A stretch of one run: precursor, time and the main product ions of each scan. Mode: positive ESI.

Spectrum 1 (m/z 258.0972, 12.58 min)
> [241.1735]=1000
> [186.2372]=312
> [168.0659]=193
> [225.2704]=180
> [128.0389]=126
> [199.1227]=114
> [104.1201]=109
> [189.9777]=108
> [147.0191]=106
> [198.1754]=93
> [137.1713]=80
> [151.1523]=79
> [239.0207]=78
> [165.0130]=75

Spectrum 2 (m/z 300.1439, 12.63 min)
> [283.2885]=1000
> [282.2168]=657
> [123.1170]=308
> [272.2234]=292
> [223.1131]=271
> [168.0291]=184
> [247.0891]=137
> [159.0715]=133
> [241.1369]=125
> [95.1076]=114
> [167.0303]=105
> [258.1780]=103
> [206.0292]=101
> [236.9465]=93

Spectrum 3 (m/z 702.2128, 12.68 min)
> [685.4891]=1000
> [429.0447]=963
> [445.0763]=939
> [667.0891]=656
> [684.6207]=578
> [371.0489]=570
> [503.2093]=334
> [355.1832]=309
> [617.0881]=247
> [683.5686]=195
> [666.1198]=165
> [566.8425]=140
> [207.0324]=134
> [281.0689]=121

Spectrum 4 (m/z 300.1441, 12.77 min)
> [283.1495]=1000
> [282.2450]=524
> [168.1594]=507
> [265.1357]=256
> [253.0855]=200
> [240.1117]=139
> [138.0237]=127
> [198.1683]=121
> [272.1574]=108
> [120.0931]=105
> [98.1035]=104
> [241.1400]=99
> [123.0517]=89
> [227.0811]=86

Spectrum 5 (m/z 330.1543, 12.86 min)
> [207.1042]=1000
> [186.1132]=252
> [312.3181]=193
> [313.1776]=150
> [268.3297]=131
> [272.1842]=125
> [145.0096]=59
> [271.1675]=55
> [269.2780]=53
> [245.1967]=48
> [295.1814]=46
> [258.0751]=44
> [256.2511]=42
> [195.1194]=39

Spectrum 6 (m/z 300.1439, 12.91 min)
> [283.2232]=1000
> [282.1766]=427
> [265.0497]=172
> [240.2876]=141
> [183.1766]=141
> [264.2003]=133
> [109.0147]=123
> [211.2264]=115
> [168.1404]=108
> [121.9826]=82
> [148.0615]=73
> [242.0963]=72
> [147.1000]=71
> [205.9571]=71

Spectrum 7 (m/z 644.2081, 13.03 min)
> [595.1370]=1000
> [373.0782]=606
> [356.9861]=388
> [446.9932]=290
> [594.4382]=264
> [370.9807]=250
> [354.9789]=243
> [356.0560]=240
> [372.1776]=233
> [608.9369]=159
> [446.0827]=134
> [445.1933]=123
> [222.9985]=106
> [578.8593]=83

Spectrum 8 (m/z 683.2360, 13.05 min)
> [665.5684]=1000
> [598.0640]=776
> [598.9924]=591
> [646.7850]=545
> [656.6359]=458
> [371.1458]=456
> [357.1420]=427
> [625.4126]=401
> [666.6013]=380
> [439.2237]=362
> [664.6706]=311
> [623.3890]=304
> [595.1545]=296
> [645.3290]=281

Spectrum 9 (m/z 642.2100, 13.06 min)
> [355.0701]=1000
> [237.0794]=385
> [285.0078]=217
> [281.0508]=193
> [341.0178]=178
> [359.0286]=126
> [267.0023]=105
> [223.0634]=102
> [361.7291]=82
> [371.0987]=80
> [135.9409]=73
> [213.0497]=73
> [460.8428]=72
> [115.0459]=66

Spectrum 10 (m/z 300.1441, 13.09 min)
> [283.2348]=1000
> [239.9531]=446
> [265.1802]=296
> [254.2555]=288
> [167.9511]=221
> [171.0817]=219
> [212.2220]=216
> [112.0096]=176
> [205.0268]=161
> [242.1740]=149
> [239.2266]=144
> [151.0100]=137
> [161.0993]=132
> [258.1737]=132

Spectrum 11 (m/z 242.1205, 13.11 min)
> [224.1827]=1000
> [182.1088]=978
> [225.2238]=412
> [214.1254]=126
> [223.2054]=117
> [210.2294]=117
> [180.2003]=108
> [113.9655]=99
> [219.0854]=96
> [156.1609]=87
> [171.1551]=87
> [80.9705]=82
> [200.1135]=81
> [140.0910]=80

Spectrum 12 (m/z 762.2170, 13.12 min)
> [355.0706]=1000
> [184.0734]=947
> [677.0039]=701
> [328.8324]=397
> [341.0211]=331
> [281.0523]=284
> [343.1335]=273
> [185.0767]=268
> [262.9407]=254
> [359.0281]=250
> [447.6563]=248
> [91.9708]=240
> [465.6847]=224
> [690.1649]=221

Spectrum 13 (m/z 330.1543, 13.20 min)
> [207.1134]=1000
> [313.1875]=491
> [268.3026]=381
> [312.1069]=306
> [186.0107]=273
> [295.1626]=186
> [330.1569]=160
> [269.3038]=121
> [107.9384]=116
> [187.0078]=89
> [272.2137]=88
> [255.9581]=85
> [165.0809]=79
> [245.2804]=78

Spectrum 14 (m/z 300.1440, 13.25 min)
> [283.0681]=1000
> [282.1272]=688
> [300.1430]=587
> [167.9482]=371
> [240.2249]=339
> [214.9949]=283
> [256.8462]=268
> [272.0348]=204
> [270.1148]=184
> [216.1484]=182
> [236.2593]=158
> [222.1949]=153
> [98.0955]=142
> [264.2191]=139

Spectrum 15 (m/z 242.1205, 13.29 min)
> [224.0956]=1000
> [182.0516]=590
> [225.1483]=419
> [196.1740]=410
> [214.1932]=208
> [208.1190]=203
> [199.9900]=168
> [198.2118]=131
> [206.2263]=110
> [184.0006]=109
> [194.0628]=97
> [182.9210]=87
> [109.0789]=85
> [96.0618]=84

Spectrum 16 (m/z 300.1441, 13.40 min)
> [282.1986]=1000
> [283.2282]=733
> [166.9674]=465
> [226.1064]=356
> [241.2340]=245
> [128.1396]=241
> [169.0788]=193
> [114.1011]=188
> [99.1184]=184
> [264.1643]=182
> [137.0031]=151
> [242.0199]=145
> [265.2342]=141
> [162.0067]=128

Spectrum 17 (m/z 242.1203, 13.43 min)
> [224.0976]=1000
> [225.1714]=499
> [182.0873]=432
> [196.2445]=242
> [184.1591]=212
> [223.2469]=178
> [200.0856]=164
> [177.1570]=136
> [213.1715]=124
> [214.1012]=99
> [125.0378]=94
> [206.1142]=89
> [169.0126]=83
> [111.1314]=79

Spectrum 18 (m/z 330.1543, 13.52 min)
> [207.0543]=1000
> [268.2767]=306
> [185.9987]=284
> [313.1886]=217
> [312.1918]=207
> [270.1694]=117
> [271.0799]=96
> [145.1369]=93
> [272.1386]=87
> [269.2557]=81
> [245.0865]=74
> [255.0970]=71
> [254.0490]=57
> [295.0975]=52

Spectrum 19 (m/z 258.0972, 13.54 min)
> [241.0797]=1000
> [240.1028]=338
> [199.0577]=139
> [230.2311]=126
> [189.8839]=118
> [200.0627]=108
> [158.0879]=81
> [171.0369]=79
> [216.2432]=72
> [123.1358]=71
> [145.1255]=65
> [215.1091]=61
> [186.1595]=60
> [182.1166]=57

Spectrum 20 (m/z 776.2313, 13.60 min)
> [355.0702]=1000
> [341.0178]=340
> [281.0515]=332
> [285.0099]=261
> [359.0288]=260
> [299.0623]=234
> [223.0638]=220
> [149.0450]=144
> [429.0879]=115
> [266.9991]=105
> [225.0433]=84
> [371.1010]=56
> [415.0370]=49
> [207.0321]=41

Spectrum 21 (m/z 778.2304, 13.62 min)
> [355.0702]=1000
> [357.0674]=822
> [356.0707]=486
> [281.0511]=358
> [341.0173]=322
> [285.0105]=301
> [343.0161]=279
> [299.0611]=274
> [223.0638]=269
> [359.0286]=263
> [361.0277]=227
> [149.0448]=220
> [342.0187]=205
> [283.0498]=176

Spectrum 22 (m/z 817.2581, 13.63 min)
> [799.5227]=1000
> [800.5577]=344
> [798.6016]=194
> [415.2034]=103
> [731.9308]=86
> [711.5211]=71
> [268.1085]=68
> [788.3239]=63
> [743.6612]=63
> [759.3093]=59
> [699.5239]=55
> [547.3035]=52
> [758.6181]=50
> [298.2115]=48

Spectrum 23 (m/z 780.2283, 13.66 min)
> [744.9554]=1000
> [505.0700]=298
> [507.0891]=238
> [373.0386]=208
> [506.1633]=192
> [430.9930]=176
> [357.0004]=142
> [447.0494]=130
> [449.0782]=129
> [433.0644]=126
> [283.0145]=118
> [448.1151]=98
> [743.3820]=95
> [280.9815]=86

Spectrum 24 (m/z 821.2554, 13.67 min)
> [803.6790]=1000
> [673.0828]=733
> [705.1295]=514
> [559.2062]=495
> [547.3544]=491
> [377.1058]=460
> [701.0258]=408
> [736.0192]=405
> [805.4241]=385
> [687.3537]=360
> [706.7438]=357
> [789.2830]=329
> [757.5143]=320
> [777.1245]=315

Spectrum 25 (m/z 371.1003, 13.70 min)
> [285.0097]=1000
> [355.0699]=765
> [266.9990]=489
> [281.0515]=82
> [149.0447]=59
> [299.0609]=50
> [339.0388]=46
> [268.9777]=35

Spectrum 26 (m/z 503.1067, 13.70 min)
> [281.0510]=1000
> [149.0448]=961
> [299.0615]=686
> [415.0367]=527
> [344.9763]=350
> [221.0844]=268
> [147.0655]=262
> [326.9655]=239
> [341.0173]=219
> [359.0280]=146
> [167.0554]=124
> [239.0952]=66

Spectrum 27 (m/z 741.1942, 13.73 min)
> [503.1074]=1000
> [281.0916]=750
> [429.0503]=421
> [723.6479]=240
> [722.7862]=207
> [655.9797]=157
> [695.4790]=143
> [462.1395]=127
> [620.0380]=123
> [309.2307]=119
> [341.1376]=118
> [673.2120]=104
> [315.1969]=103
> [455.5156]=102

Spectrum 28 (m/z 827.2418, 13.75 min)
> [809.6187]=1000
> [767.3076]=580
> [810.3978]=569
> [509.1702]=504
> [741.9174]=502
> [811.4316]=498
> [783.3671]=478
> [789.2843]=386
> [467.3561]=364
> [808.5994]=363
> [713.2043]=355
> [455.0372]=344
> [782.4481]=334
> [569.6877]=329

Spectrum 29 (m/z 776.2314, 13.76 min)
> [355.0698]=1000
> [341.0175]=360
> [281.0510]=315
> [299.0612]=247
> [285.0095]=246
> [359.0291]=241
> [223.0635]=203
> [266.9991]=144
> [149.0450]=126
> [225.0427]=120
> [429.0892]=107
> [371.1008]=59
> [415.0364]=47
> [147.0652]=44

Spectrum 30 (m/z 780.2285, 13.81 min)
> [745.0521]=1000
> [507.0438]=392
> [506.1019]=215
> [505.0618]=210
> [431.0287]=181
> [743.9625]=164
> [433.0858]=142
> [432.0593]=137
> [283.0441]=136
> [373.0503]=132
> [357.0586]=125
> [372.1140]=125
> [447.0849]=125
> [281.0457]=125

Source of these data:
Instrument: LTQ Velos ETD
Run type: blank
Method: LC-MS/MS lipidomics positive mode
Dataset: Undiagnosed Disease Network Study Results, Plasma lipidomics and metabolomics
